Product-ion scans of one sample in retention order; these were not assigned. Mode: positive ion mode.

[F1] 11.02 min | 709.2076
Abundant (> 40 %): 709.2069
Low abundance (≤ 10 %): 689.2197

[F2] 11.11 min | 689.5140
Abundant (> 40 %): 689.5139
Low abundance (≤ 10 %): 688.4839

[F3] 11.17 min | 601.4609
Abundant (> 40 %): 601.4625

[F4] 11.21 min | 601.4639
Abundant (> 40 %): 601.4644

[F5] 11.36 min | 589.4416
Abundant (> 40 %): 589.4419
Low abundance (≤ 10 %): 463.3013

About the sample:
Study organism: Homo sapiens
Instrument: maXis
Material: child mattress dust
Health: no asthma
Dataset: Mattress Dust
MassIVE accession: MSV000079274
